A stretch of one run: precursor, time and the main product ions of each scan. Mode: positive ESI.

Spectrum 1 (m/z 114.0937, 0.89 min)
mz,intensity
81.115,32
85.070,36
85.120,12
95.013,21
95.052,38
97.065,56
98.076,52
105.926,22
114.093,999

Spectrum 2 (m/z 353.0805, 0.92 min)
mz,intensity
151.081,357
163.078,335
165.089,416
177.109,226
180.068,292
181.056,306
183.099,940
184.075,372
188.075,292
188.968,438
195.067,656
195.095,445
197.123,423
206.982,321
212.109,262
213.060,430
219.053,423
219.082,255
219.135,335
221.967,255
229.008,394
229.092,226
237.068,496
254.997,532
305.069,270
306.679,438
309.026,299
313.163,365
313.962,343
317.289,226
321.129,357
329.100,445
337.162,277
351.146,306
351.213,343
353.079,999

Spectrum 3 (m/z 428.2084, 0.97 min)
mz,intensity
79.053,116
88.113,100
105.034,98
114.092,999
118.084,100
140.067,90
149.064,115
150.066,95
155.070,122
183.101,226
187.095,131
203.133,82
204.038,154
207.159,97
212.121,109
225.113,97
228.128,98
235.132,95
240.133,81
243.004,98
251.127,132
254.068,109
254.220,106
255.083,100
261.049,91
263.037,90
272.227,82
277.123,109
279.029,106
279.096,145
281.029,79
281.092,115
287.116,84
307.107,81
315.207,106
365.129,93

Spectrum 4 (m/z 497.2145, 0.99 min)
mz,intensity
107.051,69
133.054,60
147.112,50
155.053,44
166.113,57
181.067,55
185.082,131
194.054,58
195.069,63
209.216,49
227.097,65
237.050,64
239.049,44
239.083,48
240.062,62
252.088,56
257.154,48
263.098,49
265.079,49
269.052,45
271.116,48
299.111,45
303.086,46
327.127,48
329.129,56
335.107,52
337.107,999
338.110,264
339.111,76
340.107,50
341.142,56
365.139,116
395.153,46
406.143,53
440.346,53
495.272,63

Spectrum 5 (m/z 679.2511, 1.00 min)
mz,intensity
168.081,42
217.072,43
222.121,41
332.104,40
337.108,448
337.164,64
338.106,109
344.211,42
364.161,48
365.137,999
366.140,223
366.220,48
423.090,44
677.310,42

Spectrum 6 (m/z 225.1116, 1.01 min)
mz,intensity
93.871,123
95.056,197
95.086,241
99.055,212
99.098,189
105.071,200
114.096,479
115.964,223
121.106,186
121.864,56
125.059,260
128.003,175
133.068,160
139.045,227
149.096,208
155.036,175
160.993,208
161.131,175
163.078,264
165.057,371
167.077,208
173.053,249
178.105,208
178.123,78
179.106,137
179.961,223
183.095,212
185.048,186
191.108,145
197.017,182
207.148,182
209.124,178
209.155,175
225.112,999

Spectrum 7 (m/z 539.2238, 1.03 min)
mz,intensity
149.063,82
183.103,87
190.103,69
213.081,117
224.104,75
225.111,395
226.114,135
243.087,110
260.185,73
281.105,105
297.132,80
310.762,71
315.119,92
325.332,85
337.105,999
337.154,85
338.113,304
339.115,149
346.039,92
355.143,105
357.090,76
365.142,197
371.082,98
380.110,85
383.126,108
405.134,73
431.105,103
433.908,105
446.055,76
449.213,87
461.148,76
479.147,121
494.180,91
495.082,87
507.495,108
537.213,92

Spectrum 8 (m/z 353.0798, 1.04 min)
mz,intensity
107.075,247
123.116,262
125.063,340
135.118,335
141.090,296
157.082,233
167.111,213
173.136,252
173.155,257
179.075,281
181.090,325
183.103,276
195.030,242
195.066,485
197.082,296
205.084,209
221.047,306
222.076,228
223.094,194
232.120,262
238.073,218
245.059,252
267.050,179
274.986,276
278.113,223
279.159,301
307.010,184
332.046,155
335.158,204
336.108,242
337.115,209
338.225,252
351.115,349
351.165,218
351.238,247
353.081,999

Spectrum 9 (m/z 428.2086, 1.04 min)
mz,intensity
90.053,157
101.059,151
109.117,201
114.056,174
114.095,999
115.107,180
123.129,151
132.109,198
132.960,230
149.060,145
163.111,136
188.070,157
191.056,157
205.127,151
205.201,142
209.092,192
225.111,145
226.118,378
227.069,145
229.201,216
233.085,136
239.093,219
240.077,151
266.060,163
267.126,269
267.161,148
269.045,142
287.281,192
297.074,222
328.088,201
341.160,165
359.107,171
372.113,154
382.088,157
400.056,186
410.079,145

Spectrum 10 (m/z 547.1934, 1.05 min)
mz,intensity
149.065,66
163.027,60
179.003,57
188.073,66
193.020,57
195.065,96
205.056,68
205.102,146
210.033,72
216.054,72
233.085,96
234.091,75
238.153,69
241.082,85
253.090,112
272.073,77
273.064,64
275.062,69
297.931,64
303.114,77
310.142,74
319.233,66
337.106,999
337.188,96
338.107,274
338.171,62
349.082,85
381.106,69
385.126,83
387.168,77
389.013,60
389.115,85
391.160,74
394.146,73
545.229,79
545.266,68

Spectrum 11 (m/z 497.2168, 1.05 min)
mz,intensity
109.070,104
137.060,60
167.073,137
171.001,57
183.103,71
185.083,144
197.087,58
209.086,67
211.063,57
223.067,68
267.086,67
285.891,62
295.206,62
297.170,64
299.115,64
307.106,60
317.162,54
336.221,80
336.969,61
337.107,999
338.110,424
340.078,55
340.107,56
347.131,60
353.153,68
359.246,55
365.132,151
366.140,84
367.149,57
368.063,59
371.148,64
384.053,64
384.096,55
415.090,64
449.255,53
467.234,54

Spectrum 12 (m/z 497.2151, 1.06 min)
mz,intensity
77.007,55
123.048,51
123.996,44
143.111,45
150.083,50
154.062,61
163.078,45
170.056,47
172.058,47
180.864,55
183.106,42
185.082,109
204.834,50
205.044,55
217.039,48
218.986,47
226.177,45
227.091,47
229.041,54
292.994,45
297.133,44
299.150,46
315.144,45
319.126,52
323.141,62
337.107,999
337.192,44
338.108,161
339.115,93
356.069,44
365.148,49
395.651,46
423.892,44
475.109,52
481.238,44
494.144,43

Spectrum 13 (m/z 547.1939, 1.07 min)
mz,intensity
149.067,64
157.082,78
163.040,83
188.076,65
199.088,79
205.094,154
206.119,62
224.063,91
229.011,99
230.168,77
231.166,87
233.051,82
233.079,132
234.017,77
249.039,102
249.240,82
255.099,77
283.145,62
314.082,62
334.098,67
337.107,999
338.110,349
338.152,71
361.121,66
365.129,82
380.078,70
385.156,70
388.135,62
389.052,79
397.147,81
407.057,154
408.072,67
415.146,93
415.195,65
433.656,60
447.126,60

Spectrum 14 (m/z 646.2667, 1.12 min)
mz,intensity
91.039,132
149.061,701
150.069,192
163.057,182
188.075,150
235.086,148
239.068,121
243.099,134
255.055,153
267.118,132
279.072,116
283.115,158
291.173,121
295.022,142
299.227,190
304.080,137
313.097,121
314.266,134
315.084,155
315.126,999
315.183,153
316.130,232
317.091,161
317.130,158
331.116,148
332.156,116
336.196,124
337.104,638
351.075,132
382.010,137
405.094,148
417.143,129
477.087,140
517.015,124
528.601,129
532.975,129

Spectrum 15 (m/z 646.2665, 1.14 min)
mz,intensity
143.106,153
149.064,857
150.066,316
163.078,130
193.017,127
200.060,177
219.218,226
221.053,125
243.043,185
284.203,130
285.099,156
309.068,139
315.028,130
315.124,999
316.132,330
332.149,269
334.151,182
337.107,408
338.103,159
365.042,125
373.138,130
383.150,168
387.129,156
399.071,142
401.258,153
406.103,136
436.139,156
438.946,145
443.108,133
447.126,145
469.105,127
485.167,168
487.122,130
533.099,130
541.083,133
551.197,125

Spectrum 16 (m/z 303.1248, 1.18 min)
mz,intensity
79.021,156
86.098,115
101.059,123
105.067,101
109.063,103
121.062,90
130.053,132
132.099,140
137.061,999
137.081,119
138.063,130
151.075,228
161.078,119
162.140,99
181.054,130
182.072,92
183.095,130
189.050,97
189.132,109
208.064,92
210.070,107
211.077,119
222.082,119
223.105,119
227.078,119
229.095,142
237.745,109
238.948,95
241.084,125
247.086,125
251.174,127
259.089,92
267.164,101
273.110,130
274.118,130
301.168,130

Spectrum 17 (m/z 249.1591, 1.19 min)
mz,intensity
97.924,212
105.044,242
111.082,222
114.094,596
121.102,217
125.098,217
128.075,328
136.075,999
137.074,222
143.105,267
149.064,298
151.039,177
154.091,363
158.075,383
158.115,298
161.056,267
163.032,187
183.014,308
190.101,282
191.069,368
195.008,262
197.015,363
197.079,212
198.090,333
212.083,293
213.075,217
221.078,278
225.063,242
231.128,257
231.164,318
232.075,207
233.030,348
233.103,242
235.086,227
237.016,202
237.200,267

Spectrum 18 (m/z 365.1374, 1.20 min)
mz,intensity
105.044,54
114.103,65
115.111,61
117.091,65
123.045,56
136.075,60
137.060,60
142.026,53
143.108,61
152.971,61
165.082,63
167.074,167
170.058,58
183.100,53
184.100,56
188.075,86
189.077,56
195.066,57
198.090,54
200.099,62
205.053,53
205.097,106
206.100,67
207.225,71
214.089,63
251.089,55
253.137,56
270.031,68
271.097,61
296.084,57
299.701,79
317.041,55
335.094,56
347.167,56
349.128,84
365.138,999

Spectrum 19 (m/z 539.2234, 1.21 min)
mz,intensity
128.070,141
137.062,131
157.037,105
158.923,113
166.995,109
168.071,94
175.035,111
180.997,123
181.056,105
199.043,109
209.138,103
217.080,107
223.095,100
225.111,273
228.095,151
228.134,123
241.088,105
243.083,97
259.080,111
297.139,102
315.112,97
317.105,121
330.971,107
337.107,999
337.158,121
338.107,356
339.105,137
355.105,100
365.146,151
371.040,117
383.089,97
416.228,113
424.285,111
427.164,102
498.495,247
517.110,103

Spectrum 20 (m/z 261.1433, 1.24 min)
mz,intensity
78.993,348
83.051,367
95.085,367
96.051,329
109.067,348
125.098,322
130.051,309
132.104,999
133.104,303
141.057,445
143.044,342
143.105,290
143.123,335
163.078,413
165.074,380
165.133,483
169.070,529
171.113,342
176.210,393
183.100,309
184.994,361
187.043,329
191.774,387
195.061,413
205.087,355
207.139,709
209.129,348
213.110,380
214.112,374
217.080,348
220.063,335
227.096,425
228.008,342
228.077,387
243.035,297
245.133,309

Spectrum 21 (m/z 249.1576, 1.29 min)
mz,intensity
105.034,255
110.102,328
111.082,270
114.093,567
126.018,349
133.100,260
136.074,999
136.836,109
137.055,286
137.083,203
166.046,370
173.008,83
177.077,375
187.043,265
187.065,187
188.067,291
190.120,328
191.103,286
199.158,213
203.147,270
215.128,177
219.062,250
226.037,286
226.088,343
231.086,239
231.128,245
232.075,338
236.084,286
244.051,203

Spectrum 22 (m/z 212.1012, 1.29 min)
mz,intensity
84.975,70
85.034,72
105.035,333
122.000,60
125.098,74
127.042,63
135.047,46
135.085,70
149.061,999
150.065,178
151.086,57
152.082,62
155.073,47
157.015,54
158.996,59
161.063,65
165.092,97
166.087,70
167.068,51
185.050,50
193.072,69
194.126,42
195.068,73
195.124,65
196.059,40
205.999,64

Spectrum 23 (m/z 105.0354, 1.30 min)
mz,intensity
79.019,415
93.910,303
105.036,999

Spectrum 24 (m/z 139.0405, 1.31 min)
mz,intensity
84.962,325
91.115,194
93.034,131
93.047,337
95.975,281
97.068,425
99.035,387
111.044,724
111.078,468
120.052,319
139.042,999

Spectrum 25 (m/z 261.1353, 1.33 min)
mz,intensity
93.070,307
95.087,252
105.040,371
116.050,282
132.102,444
135.047,188
143.108,256
149.096,222
153.104,166
157.022,290
158.118,201
159.122,230
181.061,282
183.095,175
194.115,230
198.057,239
205.050,188
207.105,401
207.139,196
209.118,333
215.050,295
224.131,201
225.123,265
225.153,252
227.097,230
227.168,179
237.978,278
242.090,350
243.042,218
243.124,179
243.177,192
243.217,265
243.955,196
244.135,192
245.884,188
261.133,999

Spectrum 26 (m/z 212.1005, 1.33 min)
mz,intensity
89.064,48
105.036,269
106.037,90
113.063,47
125.054,43
125.987,53
130.964,51
135.084,44
135.119,51
140.962,49
149.061,999
150.062,175
151.074,54
161.043,53
167.034,73
172.084,63
175.117,63
177.090,60
193.095,45
195.064,79
195.105,47
195.132,54
195.143,55

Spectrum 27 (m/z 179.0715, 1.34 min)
mz,intensity
80.064,57
97.102,447
101.095,656
119.085,533
120.054,400
121.067,685
125.100,999
137.053,114
140.024,533
140.062,561
141.033,552
141.090,428
143.104,457
145.123,323
159.054,523
161.076,761
162.029,352
163.080,476
169.036,561
179.070,866

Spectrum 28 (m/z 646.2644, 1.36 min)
mz,intensity
99.076,87
147.904,69
149.063,999
149.083,155
150.067,82
182.966,69
189.039,83
200.082,61
225.126,78
227.066,62
240.086,72
253.062,79
254.084,80
267.157,75
271.221,76
283.149,65
288.094,93
297.098,73
297.138,89
308.111,64
313.009,91
314.269,75
315.124,432
315.170,79
316.125,216
332.146,118
335.212,90
337.108,328
346.157,90
383.204,76
385.113,64
401.059,71
427.037,64
441.060,75
471.122,80
609.292,83

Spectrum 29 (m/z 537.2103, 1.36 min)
mz,intensity
95.093,64
117.056,76
149.069,160
158.906,72
164.921,93
173.082,59
190.112,57
223.091,59
224.271,86
225.115,219
227.126,94
233.075,85
238.042,86
249.143,67
255.131,89
270.005,61
276.141,69
290.078,80
294.019,65
314.033,67
326.294,60
336.254,70
337.106,999
338.110,129
338.157,68
339.114,93
347.138,59
353.086,60
359.035,59
361.076,57
365.136,136
366.138,63
381.106,57
397.096,76
425.084,59
489.251,61

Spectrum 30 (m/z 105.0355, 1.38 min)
mz,intensity
79.055,330
103.055,436
105.035,999

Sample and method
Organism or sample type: Homo sapiens
Instrument: maXis
Preparation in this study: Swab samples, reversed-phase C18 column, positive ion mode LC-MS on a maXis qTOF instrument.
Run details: method: C18 column, positive mode, maXis; material: swab, eye
Title: Surferbiome Morocco
Tags: surferbiome, americangut
Repository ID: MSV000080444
